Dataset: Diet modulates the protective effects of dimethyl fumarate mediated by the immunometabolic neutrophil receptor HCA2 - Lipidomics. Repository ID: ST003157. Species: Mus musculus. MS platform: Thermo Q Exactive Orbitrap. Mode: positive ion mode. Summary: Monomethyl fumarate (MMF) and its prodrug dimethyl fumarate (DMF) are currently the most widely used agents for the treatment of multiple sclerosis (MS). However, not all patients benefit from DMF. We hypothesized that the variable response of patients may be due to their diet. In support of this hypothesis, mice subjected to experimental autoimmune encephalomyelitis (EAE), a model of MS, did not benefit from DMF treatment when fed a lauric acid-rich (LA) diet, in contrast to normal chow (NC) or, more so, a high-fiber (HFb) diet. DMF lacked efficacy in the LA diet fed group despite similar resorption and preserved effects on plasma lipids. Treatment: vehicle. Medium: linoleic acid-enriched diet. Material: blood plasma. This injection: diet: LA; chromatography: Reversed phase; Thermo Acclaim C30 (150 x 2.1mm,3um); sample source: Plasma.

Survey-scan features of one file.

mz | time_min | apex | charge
1016.965 | 2.92 | 2.6e6 | -
644.752 | 2.92 | 2.4e6 | -
1053.676 | 2.92 | 1.8e6 | -
615.401 | 2.92 | 1.6e6 | -
857.551 | 2.92 | 1.5e6 | -
979.617 | 2.92 | 1.3e6 | -
884.555 | 2.97 | 9.4e6 | 3
459.245 | 2.97 | 9.0e6 | 1
840.528 | 2.97 | 5.5e6 | 3
534.292 | 2.97 | 5.5e6 | -
734.465 | 2.97 | 4.6e6 | -
913.584 | 2.97 | 3.8e6 | 2
723.207 | 2.97 | 3.5e6 | -
848.047 | 2.97 | 3.2e6 | -
701.194 | 2.97 | 3.1e6 | -
755.975 | 2.97 | 2.8e6 | -
1031.639 | 2.97 | 2.8e6 | -
935.596 | 2.97 | 2.4e6 | -
890.891 | 2.97 | 2.0e6 | -
1017.300 | 2.97 | 1.7e6 | -
869.880 | 3.03 | 1.0e7 | 3
928.581 | 3.03 | 9.1e6 | 3
899.230 | 3.03 | 8.6e6 | 3
855.203 | 3.03 | 8.2e6 | 3
891.570 | 3.03 | 6.3e6 | -
913.905 | 3.03 | 6.2e6 | 3
972.941 | 3.03 | 5.4e6 | 1
900.570 | 3.03 | 5.2e6 | 3
957.931 | 3.03 | 5.1e6 | 3
870.059 | 3.03 | 3.1e6 | -
849.529 | 3.03 | 2.6e6 | -
778.994 | 3.03 | 2.5e6 | -
864.872 | 3.03 | 1.8e6 | -
826.188 | 3.08 | 4.6e6 | 3
871.891 | 3.08 | 2.6e6 | -
752.475 | 3.08 | 2.3e6 | -
1508.979 | 3.14 | 9.9e6 | 1
1534.992 | 3.14 | 5.6e6 | -
781.827 | 3.14 | 2.9e6 | -
767.152 | 3.14 | 2.5e6 | -
529.345 | 3.14 | 2.2e6 | -
835.188 | 3.14 | 2.1e6 | -
313.271 | 3.14 | 1.9e6 | -
572.368 | 3.23 | 9.0e6 | -
1561.008 | 3.23 | 7.8e6 | 1
454.290 | 3.23 | 7.7e6 | -
796.504 | 3.23 | 6.3e6 | 3
825.853 | 3.23 | 5.2e6 | -
811.177 | 3.23 | 4.4e6 | 3
528.390 | 3.27 | 1.0e7 | -
1587.026 | 3.33 | 1.1e7 | 1
1326.855 | 3.33 | 6.8e6 | -
748.151 | 3.33 | 4.3e6 | -
1081.653 | 3.33 | 3.6e6 | -
1072.723 | 3.37 | 5.1e6 | 1
1047.170 | 3.37 | 4.5e6 | -
762.826 | 3.37 | 2.8e6 | -
485.260 | 3.40 | 1.2e7 | 1
480.305 | 3.40 | 1.1e7 | 1
703.790 | 3.40 | 1.0e7 | 3
718.466 | 3.40 | 8.7e6 | 3
1002.644 | 3.40 | 8.5e6 | 2
540.362 | 3.40 | 7.4e6 | -
487.349 | 3.40 | 6.3e6 | -
1024.657 | 3.40 | 6.0e6 | -
733.141 | 3.40 | 5.3e6 | 3
560.308 | 3.40 | 4.5e6 | 1
1031.696 | 3.40 | 3.3e6 | -
857.558 | 3.40 | 3.0e6 | 2
880.072 | 3.40 | 2.1e6 | -
521.340 | 3.40 | 2.0e6 | -
958.617 | 3.45 | 1.1e7 | 2
1070.715 | 3.45 | 5.1e6 | -
826.495 | 3.45 | 4.3e6 | 2
848.509 | 3.45 | 3.7e6 | 2
870.522 | 3.45 | 2.5e6 | -
817.982 | 3.45 | 2.5e6 | -
1053.674 | 3.45 | 2.3e6 | -
840.496 | 3.45 | 1.9e6 | -
928.091 | 3.45 | 1.7e6 | -
862.008 | 3.45 | 1.6e6 | 2
980.630 | 3.50 | 1.1e7 | 2
480.342 | 3.50 | 5.5e6 | -
795.969 | 3.50 | 3.0e6 | 2
813.531 | 3.50 | 2.1e6 | 2
906.078 | 3.50 | 2.1e6 | 2
782.971 | 3.50 | 1.7e6 | 2
791.518 | 3.50 | 1.5e6 | 2
519.322 | 3.50 | 1.3e6 | -
592.391 | 3.50 | 1.2e6 | -
950.104 | 3.50 | 8.9e5 | -
601.063 | 3.54 | 9.9e6 | 3
586.388 | 3.54 | 6.5e6 | 3
804.483 | 3.54 | 4.2e6 | 2
1137.518 | 3.54 | 2.8e6 | 1
511.276 | 3.54 | 2.4e6 | -
835.544 | 3.54 | 2.4e6 | 2
884.064 | 3.54 | 2.4e6 | 2
862.051 | 3.54 | 2.0e6 | 2
773.956 | 3.54 | 1.6e6 | 2
